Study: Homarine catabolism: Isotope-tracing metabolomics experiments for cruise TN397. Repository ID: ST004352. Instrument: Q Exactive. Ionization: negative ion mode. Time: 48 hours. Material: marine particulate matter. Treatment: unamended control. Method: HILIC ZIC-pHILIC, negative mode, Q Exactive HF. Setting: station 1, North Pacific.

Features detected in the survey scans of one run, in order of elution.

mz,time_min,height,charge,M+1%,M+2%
103.039,19.39,5.2e4,-,-,-
88.039,19.39,3.9e4,-,-,-
92.013,19.41,5.5e4,-,-,-
98.955,19.41,4.3e4,-,-,-
122.024,19.47,3.9e4,-,-,-
80.024,19.49,6.6e4,-,-,-
149.054,19.49,5.3e4,-,-,-
115.029,19.50,8.6e4,-,-,-
141.066,19.50,4.7e4,-,-,-
227.057,19.50,4.5e4,-,-,-
122.071,19.52,4.2e4,-,-,-
191.093,19.53,7.3e4,-,-,-
97.003,19.53,6.4e4,-,-,-
148.062,19.53,6.0e4,-,-,-
96.044,19.53,5.9e4,-,-,-
203.057,19.53,4.3e4,-,-,-
103.029,19.53,3.8e4,-,-,-
107.024,19.55,4.4e5,-,-,-
93.008,19.55,4.1e5,-,-,-
118.040,19.55,4.0e5,-,-,-
157.051,19.55,3.5e5,-,-,-
147.067,19.55,2.8e5,-,-,-
162.066,19.55,2.4e5,-,-,-
89.013,19.55,2.3e5,-,-,-
119.024,19.55,2.1e5,-,-,-
144.056,19.55,1.8e5,-,-,-
146.035,19.55,1.7e5,-,-,-
202.073,19.55,1.3e5,-,-,-
162.078,19.55,8.6e4,-,-,-
107.037,19.55,8.2e4,-,-,-
225.089,19.55,6.3e4,-,-,-
185.046,19.55,6.3e4,-,-,-
200.057,19.55,6.3e4,-,-,-
204.089,19.55,6.0e4,-,-,-
196.062,19.55,5.9e4,-,-,-
112.003,19.55,5.4e4,-,-,-
118.004,19.55,5.4e4,-,-,-
127.014,19.55,5.2e4,-,-,-
162.030,19.55,5.1e4,-,-,-
177.041,19.55,5.1e4,-,-,-
164.065,19.55,4.4e4,-,-,-
156.056,19.56,1.1e5,-,-,-
147.030,19.56,8.5e4,-,-,-
214.080,19.56,7.2e4,-,-,-
66.017,19.56,5.5e4,-,-,-
155.045,19.56,5.0e4,-,-,-
125.071,19.56,4.9e4,-,-,-
117.091,19.56,4.5e4,-,-,-
243.100,19.56,4.3e4,-,-,-
61.036,19.58,9.3e4,-,-,-
115.006,19.60,4.9e4,-,-,-
138.066,19.61,2.4e5,-,-,-
167.057,19.61,3.9e4,-,-,-
222.930,19.66,5.5e4,-,-,-
199.170,19.66,4.5e4,-,-,-
99.008,19.66,4.2e4,-,-,-
96.032,19.66,3.8e4,-,-,-
228.070,19.67,5.2e4,-,-,-
93.020,19.67,4.1e4,-,-,-
68.024,19.72,5.8e4,-,-,-
226.889,19.72,4.4e4,-,-,-
61.998,19.74,1.1e5,-,-,-
117.928,19.74,4.8e4,-,-,-
135.944,19.75,3.1e5,-,-,-
61.036,19.77,6.2e4,-,-,-
84.044,19.78,5.8e4,-,-,-
94.004,19.80,1.5e5,-,-,-
153.066,19.80,4.6e4,-,-,-
196.062,19.81,5.9e4,-,-,-
108.032,19.81,3.8e4,-,-,-
114.055,19.85,6.1e4,-,-,-
84.008,19.86,1.8e5,-,-,-
61.027,19.86,8.7e4,-,-,-
85.040,19.86,6.1e4,-,-,-
167.057,19.86,4.3e4,-,-,-
93.000,19.88,4.2e4,-,-,-
173.104,19.89,5.9e4,-,-,-
172.051,19.89,5.7e4,-,-,-
92.026,19.89,5.4e4,-,-,-
125.071,19.89,5.0e4,-,-,-
155.035,19.89,4.6e4,-,-,-
207.088,19.89,4.4e4,-,-,-
211.073,19.91,4.2e4,-,-,-
158.016,19.91,3.8e4,-,-,-
168.077,19.92,5.5e4,-,-,-
61.009,19.94,6.7e4,-,-,-
205.159,19.94,4.8e4,-,-,-
153.030,19.94,4.7e4,-,-,-
199.073,19.94,4.3e4,-,-,-
109.941,19.95,6.9e4,-,-,-
227.058,19.95,4.1e4,-,-,-
255.100,19.95,4.1e4,-,-,-
61.043,19.97,4.8e4,-,-,-
214.080,19.98,8.0e4,-,-,-
176.082,19.98,5.5e4,-,-,-
229.084,19.98,4.7e4,-,-,-
225.089,19.98,4.5e4,-,-,-
132.039,19.98,3.8e4,-,-,-
200.094,20.00,6.2e4,-,-,-
84.044,20.00,5.3e4,-,-,-
102.055,20.02,6.1e4,-,-,-
146.046,20.02,3.9e4,-,-,-
211.912,20.03,4.6e4,-,-,-
91.031,20.03,4.5e4,-,-,-
123.030,20.05,4.9e4,-,-,-
61.004,20.06,8.4e4,-,-,-
177.041,20.06,4.5e4,-,-,-
162.030,20.06,4.5e4,-,-,-
115.050,20.08,6.2e4,-,-,-
127.014,20.08,4.3e4,-,-,-
61.027,20.09,9.6e4,-,-,-
228.070,20.09,5.5e4,-,-,-
96.044,20.09,5.1e4,-,-,-
172.007,20.09,3.9e4,-,-,-
134.981,20.11,1.7e5,-,-,-
171.138,20.11,5.0e4,-,-,-
113.023,20.11,4.2e4,-,-,-
103.039,20.12,4.8e4,-,-,-
94.963,20.14,7.5e4,-,-,-
116.034,20.15,6.9e4,-,-,-
115.006,20.15,4.8e4,-,-,-
100.039,20.17,1.4e5,-,-,-
96.019,20.17,6.0e4,-,-,-
61.017,20.19,4.5e5,-,-,-
76.987,20.19,3.7e5,-,-,-
211.912,20.19,4.8e4,-,-,-
107.037,20.20,6.9e4,-,-,-
243.100,20.20,3.9e4,-,-,-
61.004,20.22,7.5e4,-,-,-
99.008,20.22,4.1e4,-,-,-
208.950,20.23,6.0e4,-,-,-
61.001,20.28,3.9e5,-,-,-
92.013,20.28,4.7e4,-,-,-
182.056,20.28,3.9e4,-,-,-
200.057,20.33,6.5e4,-,-,-
230.105,20.33,5.8e4,-,-,-
176.057,20.33,5.6e4,-,-,-
119.035,20.34,5.7e4,-,-,-
171.138,20.34,4.9e4,-,-,-
220.084,20.34,4.2e4,-,-,-
212.236,20.34,4.1e4,-,-,-
66.017,20.34,4.1e4,-,-,-
199.062,20.34,4.0e4,-,-,-
136.014,20.34,4.0e4,-,-,-
89.980,20.34,3.8e4,-,-,-
97.040,20.36,4.0e5,-,-,-
189.078,20.36,2.0e5,-,-,-
137.035,20.36,1.7e5,-,-,-
187.062,20.36,1.6e5,-,-,-
172.062,20.36,1.6e5,-,-,-
134.071,20.36,1.2e5,-,-,-
135.067,20.36,9.4e4,-,-,-
68.024,20.36,7.6e4,-,-,-
61.009,20.36,7.1e4,-,-,-
123.030,20.36,5.9e4,-,-,-
93.019,20.36,5.5e4,-,-,-
99.055,20.36,5.2e4,-,-,-
84.044,20.36,5.1e4,-,-,-
149.054,20.36,5.1e4,-,-,-
162.030,20.36,4.9e4,-,-,-
141.066,20.36,4.7e4,-,-,-
155.045,20.36,4.5e4,-,-,-
88.039,20.36,4.2e4,-,-,-
153.066,20.36,4.0e4,-,-,-
219.088,20.36,3.9e4,-,-,-
154.061,20.37,8.3e4,-,-,-
214.081,20.37,8.3e4,-,-,-
61.004,20.37,7.1e4,-,-,-
172.051,20.37,5.7e4,-,-,-
205.159,20.37,5.0e4,-,-,-
61.009,20.39,8.7e4,-,-,-
214.079,20.39,7.5e4,-,-,-
168.041,20.40,4.1e4,-,-,-
126.019,20.40,4.1e4,-,-,-
119.024,20.42,2.2e5,-,-,-
84.027,20.42,1.0e5,-,-,-
156.056,20.42,6.6e4,-,-,-
137.054,20.42,5.9e4,-,-,-
182.056,20.42,5.3e4,-,-,-
148.062,20.42,5.1e4,-,-,-
218.068,20.42,4.8e4,-,-,-
121.059,20.42,4.3e4,-,-,-
135.038,20.42,3.8e4,-,-,-
61.037,20.43,7.1e4,-,-,-
164.065,20.43,4.3e4,-,-,-
157.011,20.45,6.8e4,-,-,-
93.020,20.46,5.0e4,-,-,-
228.070,20.46,4.6e4,-,-,-
167.057,20.46,4.5e4,-,-,-
85.003,20.48,6.7e4,-,-,-
147.056,20.50,4.3e4,-,-,-
122.024,20.50,4.0e4,-,-,-
99.008,20.51,4.9e4,-,-,-
116.927,20.53,1.9e5,-,-,-
169.051,20.53,4.7e4,-,-,-
203.057,20.53,4.1e4,-,-,-
61.001,20.54,4.5e5,-,-,-
102.988,20.54,5.7e4,-,-,-
207.953,20.56,5.1e4,-,-,-
61.998,20.57,1.0e5,-,-,-
